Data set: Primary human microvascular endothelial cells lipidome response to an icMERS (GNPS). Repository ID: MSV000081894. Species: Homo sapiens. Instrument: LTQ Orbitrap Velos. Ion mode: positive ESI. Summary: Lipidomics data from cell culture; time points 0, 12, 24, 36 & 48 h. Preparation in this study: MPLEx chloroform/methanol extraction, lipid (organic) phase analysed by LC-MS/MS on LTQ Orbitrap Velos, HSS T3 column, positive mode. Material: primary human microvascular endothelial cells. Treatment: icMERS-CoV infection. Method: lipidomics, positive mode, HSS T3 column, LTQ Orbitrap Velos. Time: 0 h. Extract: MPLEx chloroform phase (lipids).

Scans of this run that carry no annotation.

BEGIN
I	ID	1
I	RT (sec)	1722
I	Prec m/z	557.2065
m/z	Rel. Int.
183.1572	103
314.9251	12
329.2748	10
340.0923	90
427.4837	10
483.3326	14
493.5527	11
497.5436	12
498.5958	10
499.4535	19
501.3907	28
513.5228	13
521.5688	19
538.6064	69
540.0859	999
540.7223	15
548.3564	10
549.0466	14
END

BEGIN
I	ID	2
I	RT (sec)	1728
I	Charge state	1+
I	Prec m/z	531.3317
m/z	Rel. Int.
137.1743	26
237.2194	69
250.2262	78
291.2490	37
311.2982	26
321.3589	26
343.1173	29
349.2563	34
361.3770	29
363.1327	31
377.4382	28
387.4557	28
401.4603	30
403.4555	41
405.4329	32
409.3434	30
418.3912	30
419.3372	314
431.4764	38
443.2650	45
446.5122	220
457.3701	52
459.4515	52
467.5050	32
471.2298	47
473.3954	133
474.3171	29
475.3100	999
485.4488	44
486.4088	51
487.5472	31
495.4701	73
496.4436	27
499.4911	46
513.4567	780
514.3595	203
END

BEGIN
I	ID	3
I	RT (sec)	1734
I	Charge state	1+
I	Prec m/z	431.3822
m/z	Rel. Int.
107.1402	28
109.1165	19
111.1450	16
131.1288	25
135.1436	15
149.1673	48
163.1772	133
173.1405	218
175.1297	57
179.1679	15
181.1696	79
191.1638	50
193.1444	67
198.1796	105
208.1831	25
209.1529	114
211.1047	38
226.1242	92
227.1317	122
228.2217	513
229.2199	27
244.1373	999
245.2239	30
272.2667	65
273.3338	23
291.2982	14
305.3221	14
312.2798	13
340.3901	34
343.0309	32
373.4062	17
375.1794	93
385.3968	21
386.3047	36
413.3368	174
414.3363	24
END

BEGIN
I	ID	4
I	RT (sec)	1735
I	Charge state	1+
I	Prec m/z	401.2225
m/z	Rel. Int.
109.1302	13
121.0446	15
149.1902	40
181.1649	17
195.1320	17
201.1474	16
205.1733	28
233.2795	30
259.3061	14
261.2087	36
275.2823	19
277.1881	13
279.2771	17
289.2244	29
291.3555	14
299.3105	37
300.1872	42
301.3419	20
305.3810	13
311.3391	172
313.2453	18
317.2156	24
331.2000	14
341.3198	21
343.3651	26
345.2044	999
346.2800	120
355.4141	32
356.2997	26
359.2625	18
365.3403	39
370.4248	22
373.3258	16
382.4503	37
383.3590	361
384.3025	78
END

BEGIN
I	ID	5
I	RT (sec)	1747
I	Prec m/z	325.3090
m/z	Rel. Int.
95.0849	201
97.0645	39
97.1006	241
99.0797	70
107.0853	65
109.1007	313
111.0796	64
111.1162	214
113.0961	44
115.0751	39
121.1008	113
123.1165	259
125.0958	105
125.1322	87
127.1109	40
129.0905	52
135.0805	78
135.1165	109
137.1323	123
139.1113	60
141.1276	36
149.1318	166
151.1479	135
153.1266	55
163.1478	97
165.1630	78
167.1424	78
177.1632	62
181.1584	37
191.1793	76
205.1940	38
223.2048	55
249.2571	41
289.2886	147
307.2985	297
325.3044	999
END

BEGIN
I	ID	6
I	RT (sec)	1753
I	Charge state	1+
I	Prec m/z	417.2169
m/z	Rel. Int.
109.1444	12
123.1071	13
149.1504	14
151.1746	18
177.2205	12
207.2439	13
219.2270	11
249.3069	11
277.3099	16
291.3151	15
295.2291	19
301.2852	12
305.0655	45
307.3357	11
319.1065	51
333.2865	18
343.3774	13
361.1691	999
362.1742	35
363.1656	110
364.2302	13
371.3782	10
372.3799	13
375.1754	87
399.3441	204
400.3820	25
END

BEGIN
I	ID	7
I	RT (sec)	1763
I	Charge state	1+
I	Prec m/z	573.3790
m/z	Rel. Int.
221.1616	70
241.2007	50
254.9407	63
299.2411	79
308.2819	49
339.2639	89
353.3683	65
384.8476	63
401.3152	73
443.2443	97
444.7326	60
451.4412	88
459.4403	105
461.4224	421
471.9828	100
477.5069	97
485.4781	97
492.5739	111
499.3638	80
510.5619	93
513.5468	164
514.5985	75
515.3792	220
516.2950	64
517.4187	213
527.4927	125
528.4844	90
531.8896	69
537.5956	158
541.2178	58
554.5614	246
555.4865	999
556.4625	285
558.5582	75
564.3608	871
565.4351	223
END

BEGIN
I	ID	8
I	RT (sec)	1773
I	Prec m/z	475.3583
m/z	Rel. Int.
325.3026	15
332.2236	16
363.3033	12
417.4510	20
418.2357	71
419.2178	307
456.8555	26
457.6634	141
458.3189	999
458.9660	19
END

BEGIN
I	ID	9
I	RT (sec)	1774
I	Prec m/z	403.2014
m/z	Rel. Int.
137.1691	12
149.1398	31
179.1925	14
193.1997	20
197.1927	21
217.2256	37
263.1817	15
277.2701	16
291.1588	28
319.3221	12
329.2971	97
335.3620	16
345.3488	20
347.1421	999
348.1387	42
357.3326	17
361.4062	11
366.7892	11
367.4401	15
384.3844	80
385.3351	324
386.2374	13
END

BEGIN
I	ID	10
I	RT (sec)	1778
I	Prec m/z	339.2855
m/z	Rel. Int.
79.0632	14
83.1186	38
97.1361	84
99.1289	22
111.1526	73
121.1096	38
125.1130	51
127.1418	25
135.1601	50
137.1549	49
167.2166	22
177.2173	78
191.2231	38
197.1975	28
205.2271	36
209.2142	15
211.2058	42
241.2489	24
247.2456	27
265.3112	70
269.2990	26
279.2332	31
283.3268	82
293.2886	24
321.3498	999
322.3159	53
END

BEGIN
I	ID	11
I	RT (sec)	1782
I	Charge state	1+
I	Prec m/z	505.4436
m/z	Rel. Int.
239.1740	26
240.2019	10
281.2029	289
351.3393	51
393.3636	999
394.3514	34
433.5102	11
447.4029	13
449.3398	11
469.4388	13
487.4757	128
488.3659	103
490.5477	15
497.1372	69
END

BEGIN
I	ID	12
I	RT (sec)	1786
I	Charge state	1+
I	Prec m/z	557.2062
m/z	Rel. Int.
165.1298	11
183.1637	111
247.2234	24
339.9707	139
399.7086	12
435.1404	17
469.4378	11
471.4871	16
473.3227	11
476.2589	11
480.2346	10
481.4254	18
483.3608	17
493.7766	13
494.5202	14
497.1860	21
501.1123	61
511.3694	11
512.3339	24
522.5314	10
525.5864	11
538.3930	87
539.5826	322
540.2006	999
548.9515	38
END

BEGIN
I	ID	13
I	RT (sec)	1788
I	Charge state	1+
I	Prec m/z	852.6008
m/z	Rel. Int.
99.0433	12
111.0435	25
155.0697	15
171.1375	153
199.1687	992
227.1999	999
255.2312	177
END

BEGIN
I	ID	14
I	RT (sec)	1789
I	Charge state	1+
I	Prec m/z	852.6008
m/z	Rel. Int.
199.1273	715
227.1586	999
228.0909	10
255.2359	300
359.3298	19
381.2940	16
425.3723	13
441.3558	11
459.3079	37
487.2748	64
503.2930	13
531.4395	25
559.4498	13
609.6047	14
637.6456	24
653.5281	10
667.6558	54
681.5516	13
765.3928	14
793.7969	10
816.8309	12
834.0449	32
835.5874	464
END

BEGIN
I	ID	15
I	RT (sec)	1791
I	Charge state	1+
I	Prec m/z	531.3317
m/z	Rel. Int.
123.0512	11
211.1937	20
215.1774	10
237.2167	27
238.0908	16
245.2749	11
264.2928	10
267.1055	13
269.1772	28
325.2514	14
359.2626	23
363.0691	12
367.2347	12
405.9366	17
409.3313	15
417.9370	38
419.2236	131
446.4759	23
448.3615	11
457.2864	22
458.2963	12
468.4460	18
471.3986	21
473.5380	38
474.3942	130
475.2557	999
486.2812	27
487.3922	22
495.1042	39
496.4381	16
513.4594	363
514.4297	43
523.0298	14
END

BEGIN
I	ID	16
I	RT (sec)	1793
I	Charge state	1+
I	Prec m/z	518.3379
m/z	Rel. Int.
263.0465	14
305.0926	87
307.1082	11
319.1083	30
331.1443	16
332.1480	22
349.1439	12
361.1552	501
363.1711	34
375.1705	17
387.2065	33
388.2105	90
405.2087	22
406.2131	34
417.2176	999
444.2732	36
462.2816	17
473.2799	156
END

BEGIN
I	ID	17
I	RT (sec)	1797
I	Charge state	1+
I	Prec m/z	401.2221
m/z	Rel. Int.
121.1351	15
135.1260	13
173.1935	15
191.1934	18
195.1326	17
215.2341	18
217.1724	25
219.1704	15
229.2307	21
231.2151	15
233.1031	34
245.2730	15
247.2939	19
249.2323	15
257.2113	24
275.2206	38
287.2124	20
289.2806	39
299.1123	15
311.2109	75
312.3506	27
317.3445	23
323.3315	13
327.2612	22
331.1641	14
338.3544	23
340.3996	15
341.3571	19
345.1554	999
346.1426	167
355.3418	47
356.3621	61
365.4089	125
382.4256	37
383.3565	644
384.4698	108
END

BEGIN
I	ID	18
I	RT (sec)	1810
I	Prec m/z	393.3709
m/z	Rel. Int.
95.0850	117
97.1006	83
99.0801	21
107.0848	21
109.1007	336
111.1164	95
121.1006	35
123.0800	22
123.1165	246
125.1318	21
127.1114	57
135.1163	32
137.0965	19
137.1320	145
149.0219	22
149.1322	48
150.0268	24
151.1476	215
163.1470	39
165.1294	25
165.1632	66
177.1633	24
179.1798	31
191.1781	44
193.1948	41
207.2110	16
233.2259	22
281.2446	41
309.2000	19
317.3213	16
335.3301	188
351.3612	144
357.3516	15
375.3602	99
376.2582	126
393.3665	999
END

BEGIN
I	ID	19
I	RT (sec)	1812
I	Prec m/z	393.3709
m/z	Rel. Int.
95.0532	61
99.1277	23
113.1212	21
121.1394	21
125.1606	39
127.0548	27
149.1183	64
151.1105	196
163.1300	25
165.1523	64
167.0155	24
169.1897	25
179.2272	23
193.1481	53
223.1407	20
233.2521	73
239.2674	25
263.2331	27
265.3050	29
267.2517	21
281.1667	135
291.3158	30
295.1958	23
309.2817	22
317.2603	33
319.3015	20
323.3475	25
333.3970	37
335.3547	253
337.2408	81
347.4139	24
351.4012	53
357.3286	160
361.3438	34
375.3580	999
376.2582	589
END

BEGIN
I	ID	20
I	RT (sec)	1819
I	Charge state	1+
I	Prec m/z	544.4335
m/z	Rel. Int.
235.1764	80
253.2046	51
285.2184	47
309.3647	70
315.3727	54
339.2998	41
351.3502	47
355.4153	107
357.4384	40
369.4184	46
383.2645	64
391.4037	62
401.2994	44
410.9473	40
425.4265	46
432.1699	197
439.3844	74
447.4327	58
456.8518	75
457.4951	186
463.5374	112
470.4335	92
471.3992	73
472.5081	86
481.5401	180
486.4528	55
487.5763	558
488.3464	999
498.5132	100
499.4711	123
500.8837	46
501.6950	47
509.4983	152
526.4446	807
527.4440	578
535.9702	45
END

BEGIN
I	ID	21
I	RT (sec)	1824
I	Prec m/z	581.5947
m/z	Rel. Int.
171.1573	11
199.1527	39
227.1895	761
228.1879	109
255.2403	70
256.1330	14
283.2467	34
284.3323	154
298.3371	999
337.2598	13
351.1285	11
361.3287	15
362.7931	16
363.4075	10
371.0928	89
372.0783	17
384.8442	16
407.3168	11
429.1238	13
451.2168	21
482.0450	17
507.2752	37
518.5153	14
521.5588	22
523.5799	20
525.2767	100
526.3893	25
536.4515	13
545.5632	20
546.5612	21
563.5688	78
564.6246	80
572.9280	80
END

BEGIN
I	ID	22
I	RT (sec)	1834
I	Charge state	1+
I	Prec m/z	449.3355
m/z	Rel. Int.
109.0268	28
137.1198	23
141.1623	17
149.1211	17
151.1160	45
165.1752	68
183.1954	20
189.2363	25
191.1698	21
193.1438	33
279.2173	23
291.2125	22
293.3372	26
295.2588	25
305.2756	27
309.2309	24
323.1037	21
327.1757	25
333.3821	29
335.1970	18
347.3061	23
349.3019	16
351.3113	17
373.2959	32
375.4159	30
376.2836	23
379.1976	28
389.3504	101
391.3466	136
393.0631	86
403.4249	35
404.3124	17
413.4367	117
421.4302	31
431.3527	999
432.4105	58
END

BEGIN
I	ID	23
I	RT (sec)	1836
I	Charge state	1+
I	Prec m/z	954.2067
m/z	Rel. Int.
340.0149	105
552.2404	21
562.2219	17
580.2006	999
598.2224	405
937.1340	86
END

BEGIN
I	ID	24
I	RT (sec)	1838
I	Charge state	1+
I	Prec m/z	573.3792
m/z	Rel. Int.
177.0288	16
227.2552	21
270.2174	20
286.3248	133
309.2327	18
325.2612	17
333.4018	35
351.8834	18
377.3025	21
397.4178	18
412.4445	15
425.9944	18
443.4183	15
446.3771	21
447.4506	20
461.4056	143
475.0712	34
485.4130	39
494.2239	19
497.3528	15
499.3456	38
510.6551	32
513.4353	69
515.4378	73
516.3667	36
517.3421	70
526.2734	17
529.4054	20
531.4565	31
537.7907	21
538.4687	42
554.3922	59
555.3650	999
556.3483	114
564.1544	51
565.1230	29
END

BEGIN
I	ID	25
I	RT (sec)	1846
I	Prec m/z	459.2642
m/z	Rel. Int.
123.1166	15
149.0586	14
197.0360	32
291.0770	131
346.1646	30
347.1394	634
385.1918	16
402.2261	191
403.1978	999
403.2385	409
441.2527	23
459.2598	141
END

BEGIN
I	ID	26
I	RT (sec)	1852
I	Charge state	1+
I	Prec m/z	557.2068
m/z	Rel. Int.
183.2238	79
340.0978	74
427.3187	12
444.5058	12
445.3525	17
455.3679	13
497.3229	17
499.3728	29
500.4511	25
501.4367	49
511.5975	10
512.2962	11
515.4687	11
521.5306	33
539.2762	287
540.1712	999
541.1985	12
548.8406	45
549.4738	15
END

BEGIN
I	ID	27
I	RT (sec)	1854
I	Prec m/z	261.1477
m/z	Rel. Int.
113.0443	31
117.0405	30
121.1085	39
123.1099	30
135.0770	999
137.9527	10
147.1884	39
148.0239	12
151.1806	18
163.2092	163
165.2158	79
170.1365	43
175.0901	24
179.1624	86
183.1506	21
184.0011	28
187.1282	16
191.2029	197
201.0687	31
203.2416	20
216.9977	47
218.0991	42
219.1206	17
225.1115	16
230.1843	14
233.2016	53
238.1430	33
243.1966	363
244.0814	62
245.1983	83
END

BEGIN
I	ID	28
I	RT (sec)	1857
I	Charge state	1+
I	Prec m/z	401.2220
m/z	Rel. Int.
289.0976	13
345.1601	239
365.3199	8
383.3296	18
401.2222	999
END

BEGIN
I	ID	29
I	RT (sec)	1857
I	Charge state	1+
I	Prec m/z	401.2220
m/z	Rel. Int.
163.0986	11
191.2076	12
213.1123	10
289.1454	15
345.2271	999
346.2281	86
355.3063	25
365.3818	65
383.3755	165
384.4140	17
END

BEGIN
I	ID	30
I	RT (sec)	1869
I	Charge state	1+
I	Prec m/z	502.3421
m/z	Rel. Int.
221.2268	14
251.1996	15
264.2998	11
265.1963	14
345.3341	12
363.3728	18
390.4193	15
446.2624	20
457.2880	999
458.2686	21
467.5185	27
485.3336	973
493.8625	11
END

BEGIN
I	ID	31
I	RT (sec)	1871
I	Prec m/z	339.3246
m/z	Rel. Int.
83.0856	47
85.0932	29
97.1299	70
109.1473	68
111.1450	68
123.1210	76
127.1387	18
129.1655	21
149.0892	38
151.1713	41
153.0948	20
155.1696	20
163.1694	34
167.1489	21
177.2038	41
193.1700	22
197.1288	22
207.2025	39
209.1503	15
211.2636	53
223.2481	17
225.2570	28
227.2339	25
237.2881	21
239.2435	33
247.3067	46
251.2786	14
265.2898	89
277.2880	16
279.2474	30
283.2281	133
293.2841	33
297.3087	29
303.3357	318
321.3428	999
322.3299	48
END

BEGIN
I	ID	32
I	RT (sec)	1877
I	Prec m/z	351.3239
m/z	Rel. Int.
95.0849	433
97.1005	335
107.0850	100
109.1006	681
111.1163	248
113.0591	541
121.1006	162
123.0801	160
123.1164	719
125.0954	87
125.1319	131
135.1163	89
137.0958	196
137.1320	655
141.0906	244
149.1321	176
151.1113	144
151.1477	320
155.1063	360
163.1473	90
165.1270	201
165.1634	262
179.1427	175
179.1792	135
183.1375	469
193.1582	97
193.1946	90
197.1526	88
207.1737	132
221.1885	87
249.2205	103
275.2715	123
293.2833	91
309.3151	87
333.3137	346
351.3204	999
END

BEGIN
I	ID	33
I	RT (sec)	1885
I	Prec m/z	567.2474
m/z	Rel. Int.
211.2227	58
284.2820	999
312.3757	23
321.9955	62
368.3744	11
391.3595	14
437.3723	14
465.2332	16
503.4865	24
504.6092	11
506.5728	17
507.3655	44
509.3112	51
511.2182	43
521.4088	47
522.5125	32
531.4875	16
532.4436	14
539.4740	29
548.4600	77
549.4493	273
550.3416	501
551.1389	18
END

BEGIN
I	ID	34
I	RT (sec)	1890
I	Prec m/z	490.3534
m/z	Rel. Int.
109.1009	34
118.1212	32
119.8842	33
120.9732	28
123.0793	46
130.8380	30
135.0802	53
139.0743	48
157.9215	31
183.0291	31
199.2426	35
205.1575	80
206.1615	103
209.0128	31
233.1535	155
234.1563	240
235.1591	118
251.1632	188
252.1669	332
253.1693	204
283.2646	42
296.0234	36
309.2798	119
321.1219	39
322.1282	82
347.2120	48
377.1864	443
378.1898	999
412.4529	33
433.2479	106
434.2528	475
447.8672	30
463.0248	38
473.3551	45
END

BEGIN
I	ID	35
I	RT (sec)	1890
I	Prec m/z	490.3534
m/z	Rel. Int.
151.1406	15
273.1576	23
329.1830	19
377.3354	12
378.2463	19
433.3166	60
434.3037	333
454.2765	10
455.3965	45
472.6778	154
473.4064	999
474.2447	12
END

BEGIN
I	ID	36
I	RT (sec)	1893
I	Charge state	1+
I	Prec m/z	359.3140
m/z	Rel. Int.
121.1137	32
135.0970	29
191.2050	137
201.0834	42
205.2231	33
215.1816	85
219.1569	33
259.3254	27
261.2455	28
267.2219	27
301.3053	55
303.2407	55
341.3383	999
END

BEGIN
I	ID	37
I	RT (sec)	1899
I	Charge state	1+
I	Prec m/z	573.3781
m/z	Rel. Int.
215.1507	20
229.0526	31
263.2444	29
286.3004	155
288.3341	28
320.2262	21
335.0805	19
361.2271	20
394.2626	20
424.7528	21
441.3183	20
443.0987	34
457.4145	30
460.5035	32
461.3921	135
472.4758	39
475.4737	39
485.4670	46
497.3701	27
502.3065	24
509.6201	43
510.3709	29
513.3606	36
515.4776	161
517.3351	103
525.5962	21
527.4312	63
528.4853	21
531.4894	19
537.6685	62
553.9630	21
554.7943	149
555.4005	999
556.3702	106
564.4517	71
565.4330	24
END

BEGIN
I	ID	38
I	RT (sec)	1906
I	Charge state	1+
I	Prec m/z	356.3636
m/z	Rel. Int.
167.1496	11
170.1437	11
217.1844	15
231.1258	23
243.2785	26
244.2506	31
268.1245	36
269.2339	34
270.2970	39
283.2794	13
286.1556	18
295.3123	139
296.3511	40
299.2202	20
300.3594	88
301.2623	25
311.3037	42
315.2237	10
321.3539	17
322.2675	12
324.3575	58
325.2440	12
338.4000	999
339.2532	179
END

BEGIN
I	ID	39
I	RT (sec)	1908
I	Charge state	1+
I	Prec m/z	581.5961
m/z	Rel. Int.
171.1638	42
227.2350	18
281.2805	12
283.3038	64
284.2812	223
298.2579	999
299.1190	12
311.1015	13
361.1714	60
371.0484	118
375.1898	23
380.0322	13
380.9958	13
409.2754	13
433.2662	19
449.3727	16
450.4075	12
451.4531	20
493.4869	19
497.4881	28
507.3559	65
508.4859	33
518.6022	27
521.4669	35
522.4831	16
523.4594	28
525.1679	158
526.2874	43
536.5330	77
537.2981	13
545.4279	17
546.5394	18
563.3607	156
564.4537	145
565.3878	34
572.6740	27
END

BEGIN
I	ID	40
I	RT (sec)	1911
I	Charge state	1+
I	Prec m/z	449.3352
m/z	Rel. Int.
109.0636	41
123.0814	83
137.1427	30
151.1224	38
165.1244	44
179.2007	24
193.1916	26
205.2063	23
207.0586	22
247.2337	19
249.2597	27
291.2706	29
295.1668	23
307.3693	25
309.2398	19
323.2679	50
327.2314	27
335.3356	36
337.1335	18
351.2912	21
361.3502	21
365.2169	18
373.3558	19
375.4209	44
376.2665	34
379.4070	22
389.3262	106
391.4403	103
393.2254	127
403.3556	46
404.3446	21
413.3205	116
417.3708	25
421.4642	44
431.3923	999
432.3380	75
END
